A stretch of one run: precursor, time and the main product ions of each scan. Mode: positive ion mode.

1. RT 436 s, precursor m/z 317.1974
(145.052 4), (167.064 5), (198.082 11), (207.054 5), (219.056 5), (263.078 7), (283.262 16), (284.264 4), (307.106 10), (317.197 100)

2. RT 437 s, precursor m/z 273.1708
(100.990 2), (154.056 56), (156.053 3), (161.064 5), (219.053 6), (237.063 6), (251.158 6), (263.080 15), (264.079 3), (273.171 100)

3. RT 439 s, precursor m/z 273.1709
(91.043 7), (132.043 7), (154.056 67), (161.068 21), (162.062 9), (177.045 8), (237.063 11), (251.159 9), (269.925 8), (273.170 100)

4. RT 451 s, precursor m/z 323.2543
(125.035 10), (125.061 9), (191.072 18), (233.070 10), (277.098 17), (281.243 8), (284.269 10), (293.089 10), (294.937 11), (323.259 100)

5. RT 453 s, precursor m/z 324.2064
(174.071 21), (191.075 11), (196.092 12), (205.091 13), (207.055 14), (233.070 14), (251.080 16), (283.264 61), (311.294 11), (324.204 100)

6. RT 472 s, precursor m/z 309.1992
(119.005 5), (154.055 16), (175.064 4), (176.070 64), (219.053 7), (237.063 6), (263.077 13), (291.262 4), (307.104 14), (309.200 100)

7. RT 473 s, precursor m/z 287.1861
(154.057 86), (193.037 6), (194.039 7), (219.054 19), (237.059 17), (263.080 29), (265.175 7), (274.177 9), (285.237 7), (287.186 100)

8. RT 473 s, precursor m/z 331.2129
(167.060 9), (198.083 35), (207.050 10), (263.096 8), (278.187 11), (307.106 23), (307.224 8), (311.298 47), (313.295 10), (331.213 100)

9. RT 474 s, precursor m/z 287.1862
(139.052 12), (154.059 100), (215.022 11), (219.130 9), (233.073 13), (237.065 19), (241.919 13), (263.084 33), (285.161 11), (287.188 93)

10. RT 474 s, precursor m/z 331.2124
(97.049 8), (167.061 7), (176.070 11), (189.048 9), (198.081 39), (207.060 7), (237.057 7), (307.113 20), (311.293 15), (331.213 100)

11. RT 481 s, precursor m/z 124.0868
(87.025 4), (124.088 100)

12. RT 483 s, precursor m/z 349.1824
(223.167 6), (256.878 6), (258.251 4), (268.121 4), (273.941 6), (278.054 5), (316.249 3), (326.920 4), (331.304 15), (349.184 100)

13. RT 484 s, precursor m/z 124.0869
(123.091 20), (124.036 7), (124.088 100)

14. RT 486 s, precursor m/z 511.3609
(109.108 20), (131.069 21), (187.114 18), (286.265 27), (366.956 18), (499.009 26), (509.339 18), (509.385 21), (509.845 18), (511.359 100)

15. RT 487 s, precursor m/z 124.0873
(123.090 26), (124.087 100), (124.118 1), (124.165 4)

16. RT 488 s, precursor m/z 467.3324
(89.063 6), (119.085 5), (327.226 3), (380.223 3), (423.322 4), (439.238 3), (442.331 3), (464.798 6), (465.227 3), (467.333 100)

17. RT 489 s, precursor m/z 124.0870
(83.061 7), (124.086 100)

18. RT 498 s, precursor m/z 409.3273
(177.093 7), (227.116 10), (238.223 9), (362.807 7), (367.819 2), (409.329 100)

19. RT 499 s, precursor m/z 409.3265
(101.062 4), (240.912 5), (299.264 4), (343.245 3), (351.268 5), (365.161 5), (367.275 5), (390.348 6), (391.356 4), (409.327 100)

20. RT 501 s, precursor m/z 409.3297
(101.058 4), (149.131 4), (161.131 4), (293.166 5), (321.319 3), (409.329 100)

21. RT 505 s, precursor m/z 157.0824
(95.086 12), (97.077 14), (116.974 15), (123.079 10), (157.086 100)

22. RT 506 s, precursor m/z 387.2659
(80.946 8), (99.041 7), (311.297 20), (312.298 8), (349.340 5), (371.238 5), (371.320 6), (385.241 5), (385.368 7), (387.264 100)

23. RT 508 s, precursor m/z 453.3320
(115.078 9), (133.083 6), (174.024 8), (178.988 7), (202.104 8), (261.222 10), (415.304 9), (451.335 30), (451.431 8), (453.338 100)

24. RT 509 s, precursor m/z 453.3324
(145.100 5), (153.129 7), (156.073 7), (234.169 5), (315.261 7), (362.825 11), (376.338 6), (443.790 12), (451.346 41), (453.335 100)

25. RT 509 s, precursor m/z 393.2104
(121.102 5), (216.925 20), (223.210 17), (259.165 14), (335.306 15), (375.288 6), (393.211 100)

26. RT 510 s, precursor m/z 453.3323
(104.047 3), (194.198 3), (218.931 3), (223.019 2), (229.186 2), (259.040 2), (304.872 3), (317.288 2), (451.342 26), (453.333 100)

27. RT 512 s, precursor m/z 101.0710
(100.511 14), (101.070 100)

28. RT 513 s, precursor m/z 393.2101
(258.087 9), (258.858 11), (281.152 7), (328.320 8), (364.859 10), (393.207 100)

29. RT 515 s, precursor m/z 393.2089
(82.942 6), (137.119 7), (201.071 9), (226.958 7), (307.294 6), (367.203 9), (379.213 11), (391.233 4), (391.325 12), (393.209 100)

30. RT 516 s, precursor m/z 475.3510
(179.138 14), (311.295 100), (312.296 29), (352.160 9), (396.736 8), (408.960 9), (430.805 9), (473.309 13), (473.394 11), (475.353 61)

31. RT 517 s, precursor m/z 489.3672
(133.089 24), (285.066 15), (311.294 44), (312.301 28), (412.357 17), (421.248 25), (423.365 14), (445.082 20), (487.326 62), (489.373 100)

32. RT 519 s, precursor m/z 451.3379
(192.142 5), (199.023 4), (300.834 5), (346.764 4), (389.246 4), (404.790 5), (431.374 5), (449.307 3), (449.360 20), (451.339 100)

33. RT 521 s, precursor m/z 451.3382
(165.926 4), (332.220 4), (390.322 3), (390.971 4), (403.798 4), (406.352 4), (428.229 2), (449.184 4), (449.350 19), (451.339 100)

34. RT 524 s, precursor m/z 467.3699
(80.948 79), (107.086 78), (212.235 46), (215.183 58), (283.048 66), (389.226 54), (419.236 48), (448.853 46), (465.355 100), (465.383 63)

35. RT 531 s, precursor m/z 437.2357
(159.112 11), (215.106 7), (226.163 7), (252.880 2), (270.976 4), (300.857 6), (322.825 8), (398.837 5), (435.354 8), (437.235 100)

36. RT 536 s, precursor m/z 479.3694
(218.932 4), (244.856 4), (279.228 5), (316.244 9), (346.815 5), (381.167 5), (432.424 5), (461.399 9), (477.742 6), (479.365 100)

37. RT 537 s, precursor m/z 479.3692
(109.100 8), (178.115 11), (223.079 7), (251.045 10), (252.235 7), (320.825 8), (335.329 10), (477.297 9), (477.810 10), (479.375 100)

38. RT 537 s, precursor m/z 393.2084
(114.139 7), (123.115 5), (169.155 7), (177.112 7), (195.130 7), (224.138 6), (226.944 8), (226.967 7), (336.278 8), (393.208 100)

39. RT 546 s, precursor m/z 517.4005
(133.082 6), (157.081 6), (168.919 4), (177.116 6), (340.819 4), (481.271 6), (514.794 5), (515.334 5), (515.382 10), (517.402 100)

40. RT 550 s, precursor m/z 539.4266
(97.104 4), (142.945 6), (282.281 17), (299.303 4), (320.874 4), (327.246 4), (444.783 4), (537.440 6), (537.534 13), (539.427 100)

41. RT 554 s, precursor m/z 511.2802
(142.939 100), (157.100 8), (160.948 13), (177.113 14), (195.122 10), (250.254 11), (252.275 8), (353.133 9), (428.855 8), (438.833 8)

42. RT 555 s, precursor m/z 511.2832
(142.937 100), (142.969 4), (160.949 16), (161.122 4), (243.251 5), (355.243 5), (468.878 6), (508.490 8), (509.402 4), (511.286 26)

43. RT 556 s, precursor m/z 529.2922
(142.939 100), (142.993 7), (304.859 8), (305.163 9), (511.284 65), (512.291 17), (513.368 10), (527.270 16), (527.321 8), (527.391 33)

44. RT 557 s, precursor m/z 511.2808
(142.938 100), (144.934 4), (160.949 15), (166.089 4), (264.263 5), (492.489 4), (511.282 27)

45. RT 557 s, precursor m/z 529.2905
(142.938 69), (144.949 7), (191.895 6), (511.284 100), (512.269 10), (513.275 5), (513.301 5), (526.379 7), (527.392 6), (529.284 7)

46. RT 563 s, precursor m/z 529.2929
(142.938 100), (158.911 9), (160.954 9), (511.283 84), (511.537 5), (512.286 10), (513.295 5), (527.254 12), (527.328 5), (529.297 22)

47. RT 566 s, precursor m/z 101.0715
(100.114 8), (101.069 100), (101.117 11), (101.167 2)

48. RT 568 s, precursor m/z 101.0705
(101.072 100)

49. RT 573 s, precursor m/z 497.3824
(99.114 10), (109.103 6), (161.114 3), (233.111 6), (313.279 4), (494.259 5), (495.269 5), (495.465 7), (495.572 4), (497.385 100)

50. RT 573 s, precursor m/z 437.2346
(421.403 9), (435.277 15), (435.418 7), (437.232 100)

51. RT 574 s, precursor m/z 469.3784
(102.063 9), (124.931 6), (133.085 3), (287.174 10), (288.173 14), (360.363 9), (422.802 6), (440.803 5), (467.028 6), (469.376 100)

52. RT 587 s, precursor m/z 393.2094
(90.976 7), (117.091 4), (158.965 17), (159.121 7), (226.950 13), (358.952 5), (359.152 3), (393.210 100)

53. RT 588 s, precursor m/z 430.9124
(90.974 15), (133.086 15), (184.886 15), (226.951 100), (228.955 19), (279.904 16), (343.217 14), (416.253 20), (429.244 30), (429.277 19)

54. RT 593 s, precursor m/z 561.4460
(82.074 13), (117.095 12), (222.906 9), (240.917 20), (300.289 11), (322.865 9), (493.410 10), (558.398 8), (559.512 23), (561.446 100)

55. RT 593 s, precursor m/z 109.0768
(109.078 100)

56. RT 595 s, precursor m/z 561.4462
(222.909 13), (240.934 32), (308.909 13), (322.873 13), (376.898 13), (445.871 13), (466.866 17), (468.826 21), (559.514 31), (561.449 100)

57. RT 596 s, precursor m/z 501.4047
(90.975 3), (158.962 8), (226.951 20), (322.869 3), (390.856 5), (436.864 3), (498.601 5), (498.808 3), (498.937 4), (501.406 100)

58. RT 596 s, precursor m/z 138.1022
(97.077 6), (138.101 100)

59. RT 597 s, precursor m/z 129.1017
(87.092 27), (129.102 100)

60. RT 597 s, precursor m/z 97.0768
(97.076 100), (97.120 8), (97.261 3), (97.414 2)

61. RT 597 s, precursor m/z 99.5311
(76.937 4), (78.000 6), (79.019 29), (79.997 5), (82.011 6), (88.024 100), (89.018 5), (91.025 6), (97.012 14), (97.029 72)

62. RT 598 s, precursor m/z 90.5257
(79.018 52), (88.003 5), (88.023 100)

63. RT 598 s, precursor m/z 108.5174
(83.999 37), (89.963 100), (90.947 31), (92.023 23), (95.010 32), (95.069 21), (96.012 18), (97.032 31), (100.039 26), (106.018 26)

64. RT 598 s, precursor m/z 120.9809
(84.960 100), (102.970 55), (120.981 43)

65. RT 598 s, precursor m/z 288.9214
(174.901 48), (234.915 63), (248.896 85), (250.943 68), (252.927 94), (261.934 54), (264.905 58), (265.916 51), (266.911 100), (284.918 64)

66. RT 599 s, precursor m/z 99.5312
(79.018 34), (87.006 5), (88.023 100), (89.022 4), (91.026 4), (96.012 3), (97.008 6), (97.029 62)

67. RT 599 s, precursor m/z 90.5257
(79.018 40), (79.113 7), (88.024 100), (88.076 4), (89.021 10)

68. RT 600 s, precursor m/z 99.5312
(79.018 53), (88.023 91), (91.027 9), (96.010 7), (96.984 4), (97.029 100), (98.028 6)

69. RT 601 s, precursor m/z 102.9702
(79.019 20), (84.960 100), (84.984 4), (88.024 27), (97.028 16), (102.970 34)

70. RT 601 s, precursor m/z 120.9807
(84.960 100), (102.971 49), (120.981 44)

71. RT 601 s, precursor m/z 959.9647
(343.337 5), (382.187 3), (581.927 3), (799.368 5), (836.665 5), (887.253 3), (895.591 2), (951.002 4), (958.005 6), (959.964 100)

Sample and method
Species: Homo sapiens
Instrument: maXis
Clinical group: healthy
Extract: ethanol-water 1:1
Method: C18 reverse phase, ESI positive, maXis
Material: facial skin swab
Study: Shiseido skin samples
Repository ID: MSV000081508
